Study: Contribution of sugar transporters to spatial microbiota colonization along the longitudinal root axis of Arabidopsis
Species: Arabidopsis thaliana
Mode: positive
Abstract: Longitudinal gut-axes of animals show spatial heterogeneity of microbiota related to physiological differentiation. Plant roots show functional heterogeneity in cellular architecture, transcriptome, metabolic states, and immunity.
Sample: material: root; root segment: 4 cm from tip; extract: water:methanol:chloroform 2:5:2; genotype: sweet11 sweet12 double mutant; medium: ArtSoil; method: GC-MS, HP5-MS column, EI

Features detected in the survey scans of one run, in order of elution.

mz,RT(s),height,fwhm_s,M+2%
207.0,811,6.8e3,3,-
266.0,811,2.0e3,1,-
225.0,812,1.7e3,2,-
342.1,812,1.3e3,2,-
315.1,812,9.3e3,2,-
370.1,812,6.0e3,2,18
256.0,812,4.0e3,2,-
387.1,812,4.0e3,1,-
341.0,812,2.7e3,3,-
328.1,812,2.6e3,2,-
241.0,812,2.5e3,2,-
285.0,812,2.1e3,2,-
314.0,812,1.8e3,2,-
389.1,812,1.7e3,2,18
445.2,812,7.2e3,2,22
211.0,812,5.7e3,4,-
373.0,812,2.0e3,2,26
185.0,813,1.5e3,4,-
118.0,813,3.0e3,2,-
70.0,813,2.9e3,3,-
87.0,813,2.5e3,5,-
132.0,813,1.2e4,2,-
272.1,813,8.3e3,1,-
83.0,813,7.6e3,2,-
76.0,813,7.3e3,4,-
84.0,813,7.1e3,2,-
154.1,813,7.0e3,2,-
173.1,813,6.8e3,2,-
112.0,813,6.0e3,2,-
102.0,813,4.4e3,3,-
61.0,813,4.1e3,2,-
202.1,813,3.3e3,2,-
213.0,813,3.2e3,2,-
214.0,813,2.5e3,2,-
183.0,813,2.4e3,2,-
200.0,813,2.3e3,2,-
329.1,813,2.3e3,2,-
160.0,813,2.0e3,2,-
212.0,813,1.9e3,3,-
187.0,813,1.7e3,2,-
239.0,813,1.6e3,3,-
201.0,813,1.4e3,2,-
176.0,813,1.3e3,2,-
304.1,813,1.3e3,2,-
72.1,814,1.1e4,2,-
216.1,814,1.0e4,2,-
228.1,814,9.2e3,2,-
244.1,814,8.7e3,2,-
146.1,814,8.4e3,2,-
101.0,814,8.2e3,4,-
117.0,814,8.1e3,5,-
344.2,814,7.9e3,2,-
258.1,814,7.0e3,2,-
140.0,814,6.5e3,2,-
113.0,814,5.9e3,2,-
172.0,814,5.8e3,2,-
291.1,814,5.6e3,2,-
144.0,814,5.2e3,2,-
86.0,814,4.1e3,2,-
85.0,814,3.7e3,3,-
174.0,814,3.7e3,2,-
98.0,814,3.4e3,2,-
135.0,814,3.3e3,4,-
167.0,814,2.9e3,2,-
141.0,814,2.9e3,2,-
99.0,814,2.8e3,3,-
119.0,814,2.5e3,4,-
90.0,814,2.4e3,2,-
190.0,814,2.3e3,3,-
162.1,814,1.8e3,1,-
82.0,814,1.5e3,2,-
186.0,814,1.4e3,2,-
182.0,814,1.3e3,2,-
88.0,814,1.3e3,5,-
231.1,814,6.3e3,2,-
221.0,814,4.8e3,2,23
150.0,814,3.3e3,5,-
259.0,814,3.0e3,2,-
153.0,814,2.4e3,2,-
89.0,814,2.2e3,5,-
346.1,814,2.1e3,3,-
240.0,814,1.5e3,2,-
161.0,814,1.4e3,2,-
111.0,814,1.3e3,3,-
345.1,814,3.9e3,2,-
151.0,814,1.7e3,4,-
143.0,814,5.6e3,2,-
170.0,814,1.3e3,3,-
199.0,814,1.3e3,13,-
242.0,814,1.2e3,2,-
163.0,814,2.8e3,2,-
215.0,814,2.5e3,2,-
317.1,814,2.5e3,2,-
255.1,814,2.0e3,3,-
177.0,814,1.7e3,3,-
81.0,814,1.6e3,3,-
109.0,814,1.3e3,3,-
169.0,815,5.7e3,2,-
331.1,815,3.1e3,2,-
318.1,815,2.6e3,2,-
271.1,815,1.7e3,2,-
435.1,815,1.3e3,2,-
253.0,815,2.2e3,3,-
333.1,817,3.0e3,2,-
277.1,817,1.7e3,2,-
334.1,817,1.3e3,1,-
307.1,818,2.9e3,2,-
204.1,818,5.8e3,2,-
247.1,818,2.7e3,2,-
152.0,819,2.9e3,2,-
317.1,821,4.0e3,2,24
201.1,821,3.1e3,2,-
220.0,821,1.3e3,3,-
221.0,821,4.4e3,2,-
251.0,821,2.8e3,1,-
140.0,821,1.5e3,2,-
253.0,821,1.3e3,2,-
247.1,821,4.2e3,2,13
356.1,821,1.6e3,1,-
305.0,821,1.3e3,3,-
257.1,822,6.7e3,2,17
333.1,822,1.8e3,2,-
292.1,822,6.2e3,2,20
299.0,822,1.9e3,3,-
188.1,822,4.6e3,2,-
189.0,822,2.7e3,3,-
307.1,822,1.5e3,2,-
174.0,824,1.6e3,3,-
118.0,828,3.0e3,3,-
280.1,828,1.4e3,2,-
204.0,828,2.3e3,2,-
257.0,828,1.6e3,2,-
309.0,828,1.5e3,2,-
93.0,829,2.1e3,3,-
121.1,829,5.7e3,2,-
120.0,829,5.2e3,2,-
65.0,829,1.4e3,3,-
94.0,829,1.4e3,2,-
214.1,829,6.9e3,2,-
91.0,829,2.6e3,3,-
116.0,830,2.0e3,3,-
156.0,830,1.8e3,3,-
172.1,830,2.1e3,2,-
336.1,830,1.4e3,2,-
128.0,831,5.5e3,2,-
244.1,831,5.1e3,2,16
335.1,831,3.5e3,2,-
258.1,831,3.1e3,2,17
334.2,831,9.2e3,2,-
302.1,831,2.1e3,4,-
392.2,831,2.7e3,4,20
276.0,831,1.5e3,3,-
204.1,832,9.4e3,2,-
205.0,832,2.7e3,3,-
341.9,832,2.6e3,1,-
282.0,833,2.2e3,2,-
475.0,833,1.8e3,2,-
341.0,833,8.2e3,2,28
281.0,833,6.5e3,2,-
401.0,833,4.5e3,2,27
267.0,833,2.2e3,2,-
295.0,833,2.0e3,2,-
324.9,833,2.0e3,2,-
459.0,833,1.6e3,3,-
207.0,833,6.8e3,3,19
326.9,833,1.6e3,2,-
283.0,833,1.5e3,2,-
401.9,833,1.5e3,2,-
118.0,834,2.4e3,3,-
387.1,835,1.3e3,2,-
315.1,835,1.6e3,2,-
305.1,835,1.5e3,2,-
299.0,835,3.0e3,2,-
246.0,835,2.4e3,1,-
227.0,835,2.2e3,2,-
270.0,835,2.0e3,1,-
199.1,837,2.8e3,4,-
193.0,837,3.7e3,2,-
370.1,837,2.1e3,1,25
200.0,838,1.3e3,2,-
192.0,838,3.9e3,2,-
146.1,838,3.4e3,2,-
189.0,838,2.7e3,4,-
217.1,838,8.6e3,4,-
142.1,838,5.5e3,3,-
174.1,838,3.7e3,2,-
203.0,838,1.3e3,4,-
218.1,838,2.7e3,5,-
256.1,839,3.4e3,2,-
157.0,840,5.4e3,2,-
333.1,840,5.5e3,2,-
219.0,840,2.1e3,4,-
99.0,840,1.9e3,3,-
292.1,840,3.8e3,2,-
259.0,840,2.9e3,2,-
293.1,840,1.5e3,2,-
171.0,840,1.5e3,3,-
133.0,840,9.3e3,3,-
129.0,840,8.1e3,2,-
231.0,840,5.6e3,2,-
